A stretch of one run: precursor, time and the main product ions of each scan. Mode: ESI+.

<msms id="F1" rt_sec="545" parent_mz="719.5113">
<MZ>125.088 161.204 181.945 194.986 195.067 237.067 247.057 265.067 267.078 291.933 327.082 330.120 334.133 339.151 355.273 453.224 454.219 460.311 461.284 483.357 523.468 547.301 548.466 549.496 551.324 577.518 579.353 593.367 593.406 594.383 604.543 607.388 621.978 699.461 706.521 719.506</MZ>
<rel_int>1118 1661 1214 942 1661 1134 1262 1166 1278 1677 3914 1357 1022 1997 1134 3083 2317 1054 1038 1006 1438 1022 1246 1774 991 1310 2444 4072 1102 2045 1102 1677 1006 1054 1071 10000</rel_int>
</msms>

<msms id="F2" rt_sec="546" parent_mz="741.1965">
<MZ>137.128 149.021 149.044 150.045 167.054 168.055 195.006 221.085 225.043 239.095 261.083 267.000 267.136 281.051 282.052 283.044 285.011 297.150 299.061 299.114 300.063 301.051 341.014 342.012 343.016 345.980 355.068 356.070 359.032 360.028 361.033 367.149 415.039 417.026 429.095 587.178</MZ>
<rel_int>1534 1433 3835 1896 6221 2244 3301 4849 3879 3545 1346 2881 1490 6367 2778 2026 3792 1317 10000 1678 3257 2084 6323 1678 1389 1577 5063 1636 6587 2590 1824 1520 4558 1288 1838 1418</rel_int>
</msms>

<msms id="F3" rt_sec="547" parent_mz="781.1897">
<MZ>120.055 128.029 135.108 157.044 167.054 184.070 221.081 244.224 285.008 293.244 324.978 339.175 341.016 355.070 356.069 357.065 358.063 360.040 361.220 371.101 409.242 417.276 431.093 437.224 453.224 477.287 508.305 593.369 607.430 692.485 719.517 720.528 742.496 762.507 779.513 781.186</MZ>
<rel_int>1161 966 934 901 999 1488 901 891 1357 912 955 1075 1227 2345 2052 1748 1097 923 999 1302 1097 1021 1477 934 1597 988 912 2313 891 1759 2378 2844 934 1368 10000 6753</rel_int>
</msms>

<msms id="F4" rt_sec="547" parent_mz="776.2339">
<MZ>117.091 161.094 171.223 225.039 239.090 250.990 268.999 271.905 281.054 285.015 285.040 298.074 299.064 301.042 331.160 340.975 355.073 356.071 357.067 359.033 359.071 361.044 371.111 409.232 429.108 453.202 468.252 503.128 534.314 593.374 602.540 692.505 719.522 720.547 733.529 761.527</MZ>
<rel_int>1467 1433 1282 1433 1282 1231 1433 1754 2715 1720 1214 1670 4907 1383 1299 1366 10000 2361 1636 2327 1349 1484 1686 1265 2378 1198 1248 2192 2091 5752 1467 2632 3760 1433 1214 1198</rel_int>
</msms>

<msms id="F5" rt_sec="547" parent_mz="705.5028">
<MZ>121.062 147.076 157.122 177.084 181.117 193.130 195.006 203.063 213.084 223.067 280.145 282.054 312.226 326.167 327.083 328.077 377.194 400.247 411.189 420.268 429.186 435.025 438.275 438.303 453.218 464.229 477.009 497.269 551.322 563.501 564.509 579.365 580.377 594.405 703.547 705.495</MZ>
<rel_int>2321 1725 2197 1273 1766 1396 1725 2074 1520 1355 2732 1334 1766 2012 2156 1417 1807 1334 1643 1315 1499 1334 1602 1376 5483 1315 1541 1520 1417 1869 2484 10000 2710 2074 1560 3450</rel_int>
</msms>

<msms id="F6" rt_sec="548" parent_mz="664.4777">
<MZ>120.091 129.070 190.161 191.109 191.143 197.241 216.133 232.129 260.130 278.131 279.138 324.992 325.144 334.196 341.191 350.198 353.104 372.238 380.213 381.204 392.282 418.241 425.281 440.220 492.323 495.267 510.336 548.389 552.350 553.339 554.384 604.449 604.478 622.033 662.471 664.472</MZ>
<rel_int>1041 1283 1320 992 1393 1150 969 1743 1211 3293 2542 1102 1925 1526 981 1102 981 2034 4263 1005 1017 1356 1077 1864 1780 1586 1683 981 10000 2288 1187 1005 1041 1199 1211 9272</rel_int>
</msms>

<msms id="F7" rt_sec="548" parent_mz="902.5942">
<MZ>118.081 127.146 151.033 190.894 219.167 293.161 309.131 324.151 333.200 343.301 360.176 369.145 375.145 391.217 431.236 433.352 441.230 452.250 469.214 486.874 515.315 524.192 524.466 544.196 551.479 567.199 577.199 591.260 595.863 611.354 758.269 838.587 842.588 843.587 900.605 902.585</MZ>
<rel_int>1526 1473 1246 1526 1492 1404 1930 1088 1193 1316 1614 1193 1105 1299 983 1105 983 1088 1070 1438 1526 1035 1263 1053 1158 1176 1176 1193 1070 1473 1438 1053 1578 1246 1473 10000</rel_int>
</msms>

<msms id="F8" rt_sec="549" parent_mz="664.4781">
<MZ>99.046 135.114 164.078 165.947 176.104 184.093 187.158 205.100 216.135 234.150 246.074 262.143 273.125 278.140 280.275 288.131 316.187 325.154 334.203 373.253 405.172 436.274 439.185 492.334 493.335 508.375 522.995 551.368 552.348 553.354 622.039 623.038 645.554 658.487 662.506 664.472</MZ>
<rel_int>1427 1973 940 1021 1368 1207 1091 1705 1891 1729 1010 1381 905 1984 870 870 1520 1068 1775 1241 1149 1137 928 2274 1137 894 894 1880 10000 2297 1589 1252 1114 1102 1484 9897</rel_int>
</msms>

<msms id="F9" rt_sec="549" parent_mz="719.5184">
<MZ>151.161 181.077 197.077 218.122 247.203 249.067 252.209 259.120 266.082 267.083 285.096 290.133 299.256 308.142 310.123 327.062 341.277 368.177 370.290 396.283 420.208 453.204 453.369 454.219 456.777 462.291 467.232 468.988 469.315 523.476 549.339 564.483 579.361 593.372 594.373 603.526</MZ>
<rel_int>4257 4511 2511 2893 3446 4298 3276 3533 2809 5235 5405 3661 4086 6808 2596 4511 3575 3533 4128 2979 2851 7194 4170 4427 3276 4427 8172 2682 2596 3108 4340 2724 5702 10000 2682 3108</rel_int>
</msms>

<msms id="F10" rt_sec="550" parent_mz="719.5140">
<MZ>111.109 137.134 148.908 163.143 179.072 195.005 197.031 207.997 220.062 221.078 222.048 237.075 245.113 249.079 266.081 267.090 268.080 281.194 290.123 308.151 314.146 327.071 332.149 387.110 387.263 401.188 437.198 453.220 467.234 579.359 580.351 593.369 594.373 705.525 717.500 719.519</MZ>
<rel_int>2120 3374 2651 2120 2529 3350 2024 2048 1952 7568 1927 2000 5034 3518 2676 3567 1880 2338 1831 6265 2869 5327 5010 1831 2048 2410 1855 5566 7759 7012 2964 10000 2289 3013 2289 7495</rel_int>
</msms>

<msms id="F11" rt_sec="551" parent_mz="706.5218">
<MZ>177.087 206.080 252.087 280.154 289.133 301.093 306.134 309.208 313.224 324.145 326.155 327.079 328.089 335.130 368.740 403.197 418.267 453.215 455.242 482.283 484.268 495.259 496.243 534.359 550.433 551.443 551.727 563.512 579.359 580.360 582.333 594.406 595.414 704.473 704.720 706.527</MZ>
<rel_int>1620 914 963 1182 1194 1072 1960 1108 816 1779 1133 1547 865 1353 1108 804 1011 3142 1559 2886 1072 877 1194 1035 999 963 865 889 1632 1267 865 2861 1681 2534 1096 10000</rel_int>
</msms>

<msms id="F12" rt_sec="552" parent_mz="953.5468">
<MZ>107.051 143.066 147.080 149.067 159.084 163.118 164.116 176.011 205.123 249.118 257.148 267.129 323.178 415.179 448.665 471.246 527.281 528.309 563.234 564.232 565.244 619.292 620.293 621.301 640.193 675.358 676.369 677.356 678.369 711.287 729.312 731.431 731.499 732.421 875.610 911.025</MZ>
<rel_int>1293 452 544 608 466 1259 883 855 1025 466 601 735 551 2656 693 1194 452 466 10000 3066 764 7378 1667 523 580 6431 2537 459 714 1746 1492 3130 855 2000 587 459</rel_int>
</msms>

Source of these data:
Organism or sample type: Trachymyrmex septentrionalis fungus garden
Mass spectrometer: maXis
Study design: Fungus gardens of the ant Trachymyrmex septentrionalis were extracted and profiled by LC-MS/MS for metabolomics. Samples are numbered fungus garden extracts with no explicit treatment groups, alongside methanol blanks and standard mixes.
Preparation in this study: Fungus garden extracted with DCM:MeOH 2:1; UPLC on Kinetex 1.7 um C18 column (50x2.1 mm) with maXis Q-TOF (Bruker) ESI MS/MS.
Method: C18 UHPLC, maXis Q-TOF ESI
Material: fungus garden
Extract: DCM:MeOH 2:1
Study: 20180213 NSF FGA metadata MassIVE
Accession: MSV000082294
